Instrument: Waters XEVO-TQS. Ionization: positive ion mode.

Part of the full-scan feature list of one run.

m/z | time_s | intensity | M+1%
843.955 | 291 | 1.2e8 | -
269.586 | 291 | 1.2e8 | -
679.714 | 291 | 1.2e8 | -
597.655 | 291 | 1.2e8 | -
269.778 | 291 | 1.2e8 | -
270.162 | 291 | 1.1e8 | -
516.170 | 291 | 1.1e8 | -
761.707 | 291 | 1.1e8 | -
597.783 | 291 | 1.1e8 | -
679.778 | 291 | 1.1e8 | -
597.719 | 291 | 1.1e8 | -
433.530 | 291 | 1.1e8 | -
844.019 | 291 | 1.1e8 | -
761.771 | 291 | 1.1e8 | -
597.911 | 291 | 1.1e8 | -
269.714 | 291 | 1.1e8 | -
597.847 | 291 | 1.1e8 | -
350.503 | 291 | 1.1e8 | -
679.906 | 291 | 1.1e8 | -
761.835 | 291 | 1.0e8 | -
269.650 | 291 | 1.0e8 | -
516.234 | 291 | 1.0e8 | -
679.842 | 291 | 1.0e8 | -
270.226 | 291 | 1.0e8 | -
760.107 | 291 | 1.0e8 | -
433.594 | 291 | 1.0e8 | -
433.850 | 291 | 1.0e8 | -
597.975 | 291 | 1.0e8 | -
596.183 | 291 | 9.9e7 | -
761.899 | 291 | 9.7e7 | -
679.970 | 291 | 9.7e7 | -
351.272 | 291 | 9.6e7 | -
268.370 | 291 | 9.6e7 | -
433.914 | 291 | 9.5e7 | -
433.658 | 291 | 9.2e7 | -
433.978 | 291 | 9.2e7 | -
434.042 | 291 | 9.0e7 | -
761.963 | 291 | 8.9e7 | -
598.039 | 291 | 8.9e7 | -
350.439 | 291 | 8.8e7 | -
433.786 | 291 | 8.7e7 | -
680.034 | 291 | 8.7e7 | -
433.722 | 291 | 8.6e7 | -
680.098 | 291 | 8.6e7 | -
762.027 | 291 | 8.6e7 | -
434.106 | 291 | 8.4e7 | -
598.103 | 291 | 8.0e7 | -
762.091 | 291 | 7.9e7 | -
598.167 | 291 | 7.8e7 | -
432.250 | 291 | 7.6e7 | -
516.298 | 291 | 7.3e7 | -
270.290 | 291 | 7.2e7 | -
434.170 | 291 | 7.0e7 | -
680.162 | 291 | 6.7e7 | -
678.114 | 291 | 6.4e7 | -
434.234 | 291 | 6.4e7 | -
762.155 | 291 | 6.4e7 | -
516.362 | 291 | 6.3e7 | -
598.231 | 291 | 6.3e7 | -
187.449 | 291 | 6.2e7 | -
351.336 | 291 | 5.9e7 | -
186.425 | 291 | 5.4e7 | -
434.298 | 291 | 5.2e7 | -
350.375 | 291 | 5.0e7 | -
270.354 | 291 | 4.6e7 | -
516.426 | 291 | 4.5e7 | -
516.490 | 291 | 4.5e7 | -
516.554 | 291 | 4.3e7 | -
516.746 | 291 | 4.1e7 | -
760.043 | 291 | 4.1e7 | -
516.618 | 291 | 3.8e7 | -
516.682 | 291 | 3.8e7 | -
516.874 | 291 | 3.7e7 | -
516.810 | 291 | 3.6e7 | -
351.400 | 291 | 3.2e7 | -
598.935 | 291 | 2.5e7 | -
842.035 | 294 | 8.0e7 | -
538.830 | 301 | 6.3e7 | -
538.894 | 301 | 6.2e7 | -
538.766 | 301 | 6.0e7 | -
538.638 | 301 | 5.7e7 | -
539.022 | 301 | 5.6e7 | -
538.958 | 301 | 5.6e7 | -
784.813 | 301 | 5.3e7 | -
784.750 | 301 | 5.2e7 | -
538.574 | 301 | 5.2e7 | -
784.621 | 301 | 5.2e7 | -
784.558 | 301 | 5.0e7 | -
702.693 | 301 | 5.0e7 | -
784.494 | 301 | 4.9e7 | -
620.890 | 301 | 4.9e7 | -
620.826 | 301 | 4.9e7 | -
702.757 | 301 | 4.9e7 | -
620.698 | 301 | 4.9e7 | -
784.878 | 301 | 4.8e7 | -
620.762 | 301 | 4.7e7 | -
620.634 | 301 | 4.7e7 | -
538.446 | 301 | 4.6e7 | -
702.501 | 301 | 4.6e7 | -
702.885 | 301 | 4.5e7 | -
784.365 | 301 | 4.5e7 | -
702.629 | 301 | 4.4e7 | -
620.570 | 301 | 4.4e7 | -
784.686 | 301 | 4.4e7 | -
620.506 | 301 | 4.4e7 | -
702.821 | 301 | 4.3e7 | -
702.565 | 301 | 4.3e7 | -
620.442 | 301 | 4.2e7 | -
784.942 | 301 | 4.2e7 | -
703.013 | 301 | 4.1e7 | -
620.954 | 301 | 4.0e7 | -
702.949 | 301 | 4.0e7 | -
702.437 | 301 | 3.9e7 | -
621.018 | 301 | 3.8e7 | -
620.378 | 301 | 3.8e7 | -
702.373 | 301 | 3.7e7 | -
702.309 | 301 | 3.7e7 | -
703.077 | 301 | 3.6e7 | -
538.382 | 301 | 3.6e7 | -
621.146 | 301 | 3.4e7 | -
621.082 | 301 | 3.2e7 | -
620.314 | 301 | 3.2e7 | -
785.134 | 301 | 3.1e7 | -
703.141 | 301 | 3.1e7 | -
538.318 | 301 | 3.0e7 | -
702.245 | 301 | 2.7e7 | -
374.765 | 301 | 2.5e7 | -
621.210 | 301 | 2.3e7 | -
374.637 | 301 | 2.2e7 | -
292.953 | 304 | 5.9e7 | -
292.825 | 304 | 5.4e7 | -
292.889 | 304 | 5.3e7 | -
293.081 | 304 | 5.2e7 | -
292.761 | 304 | 5.2e7 | -
539.086 | 304 | 5.1e7 | -
538.702 | 304 | 4.9e7 | -
293.017 | 304 | 4.9e7 | -
292.697 | 304 | 4.7e7 | -
538.510 | 304 | 4.7e7 | -
292.633 | 304 | 4.4e7 | -
293.145 | 304 | 4.2e7 | -
539.150 | 304 | 4.0e7 | -
292.569 | 304 | 4.0e7 | -
292.505 | 304 | 3.9e7 | -
456.831 | 304 | 3.5e7 | -
293.209 | 304 | 3.3e7 | -
539.214 | 304 | 3.3e7 | -
456.895 | 304 | 3.2e7 | -
457.023 | 304 | 3.2e7 | -
456.703 | 304 | 3.1e7 | -
456.767 | 304 | 3.1e7 | -
457.087 | 304 | 3.0e7 | -
456.575 | 304 | 3.0e7 | -
456.639 | 304 | 3.0e7 | -
456.959 | 304 | 2.9e7 | -
292.441 | 304 | 2.9e7 | -
374.893 | 304 | 2.7e7 | -
374.829 | 304 | 2.6e7 | -
456.511 | 304 | 2.5e7 | -
374.573 | 304 | 2.3e7 | -
375.085 | 304 | 2.2e7 | -
293.273 | 304 | 2.2e7 | -
128.997 | 307 | 7.0e7 | -
129.125 | 307 | 6.5e7 | -
128.805 | 307 | 6.0e7 | -
128.677 | 307 | 5.6e7 | -
129.189 | 307 | 5.2e7 | -
129.253 | 307 | 3.8e7 | -
128.485 | 307 | 3.1e7 | -
128.933 | 310 | 7.1e7 | -
128.869 | 310 | 6.9e7 | -
129.061 | 310 | 6.5e7 | -
128.741 | 310 | 6.4e7 | -
486.148 | 310 | 6.0e7 | -
486.661 | 310 | 4.8e7 | -
485.828 | 310 | 2.9e7 | -
487.237 | 310 | 2.6e7 | -
486.981 | 310 | 2.5e7 | -
487.301 | 310 | 2.5e7 | -
487.365 | 310 | 2.5e7 | -
458.559 | 313 | 9.0e7 | -
486.276 | 313 | 6.4e7 | -
486.532 | 313 | 5.8e7 | -
128.613 | 313 | 5.4e7 | -
128.549 | 313 | 4.2e7 | -
486.724 | 313 | 3.9e7 | -
459.519 | 313 | 3.6e7 | -
486.789 | 313 | 3.1e7 | -
487.109 | 313 | 2.6e7 | -
486.853 | 313 | 2.6e7 | -
487.429 | 313 | 2.5e7 | -
487.173 | 313 | 2.5e7 | -
486.917 | 313 | 2.3e7 | -
485.892 | 316 | 4.2e7 | -
487.045 | 316 | 2.5e7 | -
487.493 | 339 | 2.4e7 | -
487.621 | 339 | 2.1e7 | -
487.557 | 342 | 2.2e7 | -
139.945 | 345 | 2.0e7 | -
514.121 | 348 | 9.1e7 | -
